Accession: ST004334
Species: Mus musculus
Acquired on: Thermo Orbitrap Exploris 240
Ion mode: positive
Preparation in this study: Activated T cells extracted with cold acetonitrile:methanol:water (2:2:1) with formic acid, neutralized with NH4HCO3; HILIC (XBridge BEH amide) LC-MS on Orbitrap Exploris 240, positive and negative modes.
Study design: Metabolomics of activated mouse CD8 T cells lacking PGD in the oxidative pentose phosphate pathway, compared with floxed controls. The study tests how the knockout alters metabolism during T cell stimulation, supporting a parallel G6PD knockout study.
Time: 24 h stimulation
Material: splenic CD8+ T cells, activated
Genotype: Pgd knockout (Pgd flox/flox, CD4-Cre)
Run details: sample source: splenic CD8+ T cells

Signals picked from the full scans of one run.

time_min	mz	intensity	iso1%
16.30	227.657	4.3e4	-
16.33	275.038	2.9e5	5
16.33	309.151	2.2e5	8
16.33	177.087	2.1e5	7
16.33	331.133	1.7e5	11
16.33	385.146	1.6e5	11
16.33	171.053	1.5e5	-
16.33	287.169	1.4e5	11
16.33	407.128	1.2e5	13
16.33	212.149	1.0e5	9
16.33	429.109	1.0e5	-
16.33	138.052	9.7e4	-
16.33	249.038	9.1e4	-
16.33	483.123	7.9e4	-
16.33	253.056	6.3e4	-
16.33	505.104	5.8e4	-
16.33	485.205	5.7e4	-
16.33	227.659	4.8e4	-
16.33	193.035	4.6e4	-
16.33	527.086	4.4e4	-
16.33	344.086	3.8e4	-
16.33	463.223	3.6e4	-
16.33	561.199	3.6e4	-
16.33	583.181	3.5e4	-
16.33	371.125	3.5e4	-
16.33	251.033	3.4e4	-
16.33	659.177	3.3e4	-
16.33	681.159	3.2e4	-
16.33	234.170	3.2e4	-
16.33	283.122	3.2e4	-
16.35	134.094	8.0e4	-
16.35	257.179	7.8e4	-
16.35	300.645	4.7e4	21
16.37	133.092	3.5e4	-
16.42	133.100	8.4e4	-
16.44	133.102	3.4e4	-
16.52	126.102	5.8e4	-
16.66	155.079	5.0e5	3
16.68	174.123	3.7e4	-
16.77	327.201	9.5e4	-
16.80	122.071	1.8e5	-
16.84	240.152	3.3e5	-
16.84	144.982	2.7e5	-
16.93	157.080	1.1e5	-
16.93	189.134	8.6e4	-
16.95	132.102	4.3e5	-
16.98	122.071	2.4e5	6
16.98	130.966	6.1e4	-
16.98	240.990	5.4e4	-
16.98	195.117	3.9e4	-
17.00	130.097	3.0e5	5
17.00	175.112	1.8e5	-
17.00	288.253	5.0e4	-
17.00	206.139	3.4e4	-
17.02	175.125	4.6e5	7
17.02	175.126	1.7e5	20
17.02	144.048	8.7e4	-
17.02	389.257	4.4e4	-
17.02	193.143	3.6e4	-
17.02	395.037	3.6e4	-
17.02	166.086	3.2e4	-
17.04	219.109	3.6e5	7
17.04	157.108	2.7e5	6
17.04	219.083	1.8e5	-
17.04	135.102	1.7e5	7
17.04	295.078	1.2e5	-
17.04	317.060	1.2e5	-
17.04	432.280	7.5e4	-
17.04	213.075	5.6e4	-
17.04	373.055	4.2e4	-
17.04	195.127	3.5e4	-
17.06	158.092	6.6e5	6
17.06	130.097	3.8e5	4
17.06	349.231	2.1e5	13
17.06	227.659	1.5e5	-
17.06	186.160	1.4e5	-
17.06	371.212	1.1e5	17
17.06	179.090	1.0e5	-
17.06	251.185	4.8e4	-
17.06	420.332	4.3e4	-
17.06	339.042	3.4e4	-
17.08	212.128	3.5e4	-
17.12	197.127	4.0e4	-
17.12	156.149	4.0e4	-
17.15	227.660	1.1e5	-
17.15	257.179	1.0e5	-
17.15	177.112	9.7e4	-
17.15	287.222	4.1e4	-
17.15	158.154	3.2e4	-
17.17	169.095	6.5e5	6
17.17	175.114	4.0e5	-
17.17	133.086	2.8e5	-
17.17	240.180	2.5e5	-
17.17	388.254	2.1e5	-
17.17	191.077	1.6e5	-
17.17	284.207	1.5e5	-
17.17	129.102	8.9e4	-
17.17	289.053	6.6e4	-
17.17	191.102	5.9e4	-
17.17	315.200	3.8e4	-
17.17	231.069	3.4e4	-
17.19	293.218	4.1e4	-
17.21	345.231	1.1e5	12
17.21	195.128	4.0e4	-
17.24	202.078	5.7e5	-
17.24	175.129	4.4e4	-
17.24	188.139	3.3e4	-
17.26	212.149	1.5e5	-
17.26	175.109	5.4e4	-
17.26	506.278	4.2e4	-
17.28	207.159	3.9e4	-
17.33	195.117	6.5e4	-
17.35	196.154	6.7e4	-
17.35	300.645	6.2e4	36
17.35	304.175	5.3e4	-
17.35	142.035	4.5e4	-
17.35	328.233	4.2e4	-
17.35	191.164	3.9e4	-
17.38	344.228	6.6e5	-
17.38	174.160	2.8e5	6
17.38	237.196	5.6e4	-
17.38	272.113	4.3e4	-
17.38	304.248	3.7e4	-
17.40	227.661	6.1e4	-
17.40	149.013	3.3e4	-
17.45	139.123	4.5e4	-
17.52	144.982	6.7e5	4
17.52	123.964	6.6e4	-
17.52	237.911	4.3e4	-
17.54	171.149	2.7e5	10
17.54	235.913	1.9e5	-
17.54	121.966	1.7e5	-
17.54	202.180	4.5e4	-
17.54	186.058	3.7e4	-
17.57	219.899	4.7e4	-
17.59	189.135	6.0e5	6
17.59	233.915	2.1e5	-
17.59	252.939	4.2e4	-
17.59	221.897	3.8e4	-
17.64	132.102	4.5e5	-
17.69	202.078	5.7e5	-
17.69	132.965	4.2e4	-
17.72	250.941	4.8e4	-
17.74	130.966	1.0e5	-
17.77	382.200	4.4e4	-
17.77	300.891	4.1e4	-
17.84	220.925	6.8e4	-
17.92	202.078	5.4e5	-
17.98	161.128	2.3e5	-
18.39	195.117	3.4e4	-
18.60	217.105	2.1e5	-
18.85	175.144	2.6e5	5
18.94	239.002	2.6e5	-
18.94	176.961	2.2e5	-
19.00	246.181	2.1e5	8
19.03	222.108	1.4e5	-
19.03	198.943	1.3e5	-
19.06	151.096	6.6e5	-
19.09	202.078	5.1e5	-
19.22	195.126	4.7e4	-
19.31	199.009	3.7e5	-
19.34	202.078	5.1e5	-
19.43	223.045	3.0e5	-
19.47	151.096	5.9e5	-
19.53	357.249	5.3e4	17
19.59	202.078	5.1e5	-
19.96	199.009	5.8e5	-
19.96	202.078	5.1e5	-
19.96	223.045	3.4e5	-
